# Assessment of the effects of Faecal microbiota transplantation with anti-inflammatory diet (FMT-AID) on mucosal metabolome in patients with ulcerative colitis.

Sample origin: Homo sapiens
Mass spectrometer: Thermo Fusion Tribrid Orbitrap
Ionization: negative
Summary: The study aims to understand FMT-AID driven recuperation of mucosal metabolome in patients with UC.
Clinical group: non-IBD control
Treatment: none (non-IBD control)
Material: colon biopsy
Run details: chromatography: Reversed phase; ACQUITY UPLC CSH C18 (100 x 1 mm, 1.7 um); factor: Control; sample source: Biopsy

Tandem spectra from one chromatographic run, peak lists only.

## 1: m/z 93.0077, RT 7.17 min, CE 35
ions <- data.frame(mz = c(59.673, 64.417, 70.550, 81.076, 88.634),
  int = c(76, 79, 100, 91, 78))

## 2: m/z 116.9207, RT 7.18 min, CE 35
ions <- data.frame(mz = c(73.029, 99.925, 100.926),
  int = c(6, 100, 3))

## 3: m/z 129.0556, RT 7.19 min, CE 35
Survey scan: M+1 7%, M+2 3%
ions <- data.frame(mz = c(59.932, 60.040, 61.988, 84.070, 85.029, 98.939),
  int = c(6, 6, 17, 6, 12, 100))

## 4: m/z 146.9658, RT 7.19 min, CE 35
ions <- data.frame(mz = c(61.988, 102.932),
  int = c(100, 4))

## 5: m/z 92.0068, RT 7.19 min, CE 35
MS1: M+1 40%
ions <- data.frame(mz = c(73.945, 73.948, 76.743),
  int = c(94, 100, 94))

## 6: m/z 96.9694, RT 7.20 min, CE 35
ions <- data.frame(mz = c(78.959, 79.957),
  int = c(27, 100))

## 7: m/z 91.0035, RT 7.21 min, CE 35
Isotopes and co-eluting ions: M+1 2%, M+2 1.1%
ions <- data.frame(mz = c(52.812, 59.480, 59.666, 72.024, 84.083),
  int = c(100, 89, 92, 84, 92))

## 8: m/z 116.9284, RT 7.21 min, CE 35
ions <- data.frame(mz = c(71.050, 73.029, 99.925, 100.926, 116.928),
  int = c(2, 7, 100, 2, 78))

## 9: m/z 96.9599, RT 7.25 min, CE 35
ions <- data.frame(mz = c(78.959, 79.957, 96.960),
  int = c(13, 47, 100))

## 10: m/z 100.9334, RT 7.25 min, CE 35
ions <- data.frame(mz = c(57.034, 65.024, 83.931, 88.945, 100.933),
  int = c(41, 31, 72, 36, 100))

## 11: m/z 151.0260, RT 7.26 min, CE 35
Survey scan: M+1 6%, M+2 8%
ions <- data.frame(mz = c(93.065, 108.020, 151.026),
  int = c(36, 100, 97))

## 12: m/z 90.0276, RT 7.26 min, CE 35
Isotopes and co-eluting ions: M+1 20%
ions <- data.frame(mz = c(54.359, 60.301, 82.355, 90.027),
  int = c(27, 25, 26, 100))

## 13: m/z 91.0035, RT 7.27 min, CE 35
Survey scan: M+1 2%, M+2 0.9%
ions <- data.frame(mz = c(51.681, 57.204, 63.841, 64.536, 86.765),
  int = c(96, 95, 82, 100, 84))

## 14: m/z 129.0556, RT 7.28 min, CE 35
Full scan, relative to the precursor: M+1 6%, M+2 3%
ions <- data.frame(mz = c(60.985, 61.988, 85.029, 94.936, 97.931, 98.939, 110.141, 129.055),
  int = c(7, 11, 12, 8, 11, 100, 8, 10))

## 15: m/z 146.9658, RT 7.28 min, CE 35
ions <- data.frame(mz = c(61.988, 102.932),
  int = c(100, 2))

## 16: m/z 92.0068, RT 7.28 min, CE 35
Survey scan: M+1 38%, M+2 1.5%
ions <- data.frame(mz = c(50.341, 50.491, 52.535, 64.742, 68.974, 69.459, 69.991, 75.462, 81.639),
  int = c(80, 74, 98, 95, 81, 87, 87, 86, 100))

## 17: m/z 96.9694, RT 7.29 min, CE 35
ions <- data.frame(mz = c(78.959, 79.957),
  int = c(26, 100))

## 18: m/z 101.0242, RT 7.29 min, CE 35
ions <- data.frame(mz = c(50.467, 51.683, 52.193, 57.034, 58.874, 74.809, 78.361, 83.931),
  int = c(60, 46, 60, 67, 61, 51, 55, 100))

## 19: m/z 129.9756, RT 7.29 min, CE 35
ions <- data.frame(mz = c(61.988, 88.040, 100.933),
  int = c(100, 7, 3))

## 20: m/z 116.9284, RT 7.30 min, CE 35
ions <- data.frame(mz = c(73.029, 99.925, 100.926, 116.928),
  int = c(6, 100, 2, 86))

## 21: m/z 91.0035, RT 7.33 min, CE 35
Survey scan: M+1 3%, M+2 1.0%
ions <- data.frame(mz = c(51.923, 66.339, 81.457, 81.879),
  int = c(100, 92, 82, 98))

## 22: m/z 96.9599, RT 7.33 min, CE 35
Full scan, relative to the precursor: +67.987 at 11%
ions <- data.frame(mz = c(78.959, 79.957, 96.960),
  int = c(13, 47, 100))

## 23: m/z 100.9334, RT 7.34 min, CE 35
ions <- data.frame(mz = c(67.759, 70.409, 82.775, 89.615, 100.933),
  int = c(29, 33, 29, 31, 100))

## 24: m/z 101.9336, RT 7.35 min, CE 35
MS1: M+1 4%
ions <- data.frame(mz = c(57.032, 58.136, 59.063, 63.367, 72.258, 78.357),
  int = c(77, 69, 72, 75, 71, 100))

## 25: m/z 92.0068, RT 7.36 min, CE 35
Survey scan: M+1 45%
ions <- data.frame(mz = c(55.091, 62.199, 76.154),
  int = c(93, 100, 90))

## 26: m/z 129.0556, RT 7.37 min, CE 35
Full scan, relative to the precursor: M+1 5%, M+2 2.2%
ions <- data.frame(mz = c(61.988, 85.029, 98.939, 129.055),
  int = c(25, 17, 100, 11))

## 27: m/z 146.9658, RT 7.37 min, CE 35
ions <- data.frame(mz = c(61.988, 102.932),
  int = c(100, 4))

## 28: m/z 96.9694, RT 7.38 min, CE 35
ions <- data.frame(mz = c(78.959, 79.957),
  int = c(29, 100))

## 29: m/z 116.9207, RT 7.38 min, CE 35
ions <- data.frame(mz = c(73.029, 99.925, 100.926),
  int = c(6, 100, 2))

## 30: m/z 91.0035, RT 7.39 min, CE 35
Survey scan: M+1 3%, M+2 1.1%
ions <- data.frame(mz = c(52.156, 56.183, 59.800, 61.453, 65.182),
  int = c(87, 100, 82, 85, 89))

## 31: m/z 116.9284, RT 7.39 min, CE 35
ions <- data.frame(mz = c(73.029, 99.925, 100.926, 116.928),
  int = c(6, 100, 2, 79))

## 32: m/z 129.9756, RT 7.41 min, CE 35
ions <- data.frame(mz = c(61.988, 88.040, 100.933),
  int = c(100, 8, 5))

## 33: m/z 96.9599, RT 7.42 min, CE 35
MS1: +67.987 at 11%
ions <- data.frame(mz = c(78.959, 79.957, 96.960),
  int = c(13, 47, 100))

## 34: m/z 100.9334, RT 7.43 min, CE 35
ions <- data.frame(mz = c(51.029, 57.034, 83.931, 100.933),
  int = c(35, 53, 42, 100))

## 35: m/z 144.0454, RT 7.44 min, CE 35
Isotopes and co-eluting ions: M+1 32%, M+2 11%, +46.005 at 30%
ions <- data.frame(mz = c(57.064, 60.888, 99.925, 100.933, 101.035, 144.045),
  int = c(8, 8, 9, 100, 8, 64))

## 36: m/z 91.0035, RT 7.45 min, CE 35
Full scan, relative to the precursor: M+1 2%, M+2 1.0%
ions <- data.frame(mz = c(53.725, 60.054, 61.793, 69.166, 71.942, 73.843),
  int = c(100, 84, 84, 79, 83, 83))

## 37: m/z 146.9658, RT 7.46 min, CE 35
ions <- data.frame(mz = c(59.014, 61.988, 102.932),
  int = c(2, 100, 4))

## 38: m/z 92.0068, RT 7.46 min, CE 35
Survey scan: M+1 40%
ions <- data.frame(mz = c(67.288, 73.986, 81.934, 88.700),
  int = c(92, 100, 76, 90))

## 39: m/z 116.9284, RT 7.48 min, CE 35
ions <- data.frame(mz = c(73.029, 99.925, 116.928),
  int = c(5, 100, 77))

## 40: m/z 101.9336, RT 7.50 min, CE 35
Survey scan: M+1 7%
ions <- data.frame(mz = c(53.032, 73.845, 79.797, 83.647),
  int = c(91, 91, 86, 100))

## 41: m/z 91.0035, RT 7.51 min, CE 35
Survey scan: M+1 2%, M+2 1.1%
ions <- data.frame(mz = c(51.599, 53.291, 60.290, 63.914, 77.168, 86.067),
  int = c(100, 84, 85, 79, 97, 88))

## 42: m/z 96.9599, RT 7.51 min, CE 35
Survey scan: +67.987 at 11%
ions <- data.frame(mz = c(78.959, 79.957, 96.960),
  int = c(12, 47, 100))

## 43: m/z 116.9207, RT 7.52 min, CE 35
ions <- data.frame(mz = c(73.029, 99.925, 100.926),
  int = c(6, 100, 3))

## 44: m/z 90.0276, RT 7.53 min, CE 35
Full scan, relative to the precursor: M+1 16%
ions <- data.frame(mz = c(51.035, 55.168, 57.218, 58.837, 60.178, 90.027),
  int = c(36, 31, 32, 37, 30, 100))

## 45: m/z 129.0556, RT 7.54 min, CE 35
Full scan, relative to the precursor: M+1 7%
ions <- data.frame(mz = c(61.988, 85.029, 85.922, 97.856, 97.931, 98.939),
  int = c(16, 10, 5, 5, 11, 100))

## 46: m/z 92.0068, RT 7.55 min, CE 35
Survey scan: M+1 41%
ions <- data.frame(mz = c(58.964, 59.047, 60.067, 76.072),
  int = c(93, 85, 100, 85))

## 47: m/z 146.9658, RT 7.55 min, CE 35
ions <- data.frame(mz = c(61.988, 102.932),
  int = c(100, 3))

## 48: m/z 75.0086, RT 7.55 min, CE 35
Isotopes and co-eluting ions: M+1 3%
ions <- data.frame(mz = c(57.901, 75.008),
  int = c(12, 100))

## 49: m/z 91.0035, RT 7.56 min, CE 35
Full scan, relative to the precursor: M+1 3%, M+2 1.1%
ions <- data.frame(mz = c(58.338, 63.483, 63.786, 64.711, 76.388, 76.524, 82.388),
  int = c(75, 90, 100, 90, 71, 78, 80))

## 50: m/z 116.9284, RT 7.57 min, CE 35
ions <- data.frame(mz = c(59.014, 73.029, 99.925, 100.926, 116.928),
  int = c(2, 6, 100, 3, 76))

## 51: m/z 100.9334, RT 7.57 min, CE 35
ions <- data.frame(mz = c(57.460, 60.219, 64.443, 70.294, 73.747, 75.608, 83.931, 100.933),
  int = c(26, 28, 27, 33, 30, 29, 29, 100))

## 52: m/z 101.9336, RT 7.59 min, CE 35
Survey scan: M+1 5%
ions <- data.frame(mz = c(54.248, 69.760, 74.225, 76.966, 82.404, 82.769, 84.044, 87.873, 90.541, 92.633),
  int = c(79, 89, 76, 71, 87, 73, 75, 91, 94, 100))

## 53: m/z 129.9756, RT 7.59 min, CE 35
ions <- data.frame(mz = c(61.988, 88.040, 98.939, 100.933),
  int = c(100, 8, 4, 8))

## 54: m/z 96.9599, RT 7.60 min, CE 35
ions <- data.frame(mz = c(78.959, 79.957, 96.960),
  int = c(13, 50, 100))

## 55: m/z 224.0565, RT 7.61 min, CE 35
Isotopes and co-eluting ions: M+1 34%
ions <- data.frame(mz = c(59.014, 59.925, 80.050, 108.045, 108.082, 118.066, 121.053, 136.076, 152.071, 180.066, 184.226),
  int = c(47, 12, 29, 46, 35, 61, 17, 59, 28, 100, 14))

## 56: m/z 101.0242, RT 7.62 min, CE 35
ions <- data.frame(mz = c(50.097, 61.700),
  int = c(96, 100))

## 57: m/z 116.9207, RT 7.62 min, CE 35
ions <- data.frame(mz = c(73.029, 99.925, 100.926),
  int = c(6, 100, 2))

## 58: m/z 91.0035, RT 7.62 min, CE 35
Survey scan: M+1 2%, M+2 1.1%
ions <- data.frame(mz = c(65.693, 80.370),
  int = c(96, 100))

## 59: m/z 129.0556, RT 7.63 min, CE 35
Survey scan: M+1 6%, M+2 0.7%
ions <- data.frame(mz = c(50.018, 61.988, 85.029, 97.931, 98.939, 99.023, 129.056),
  int = c(6, 12, 10, 5, 100, 5, 6))

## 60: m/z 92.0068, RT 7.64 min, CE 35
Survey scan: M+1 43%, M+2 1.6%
ions <- data.frame(mz = c(75.407, 77.091),
  int = c(99, 100))
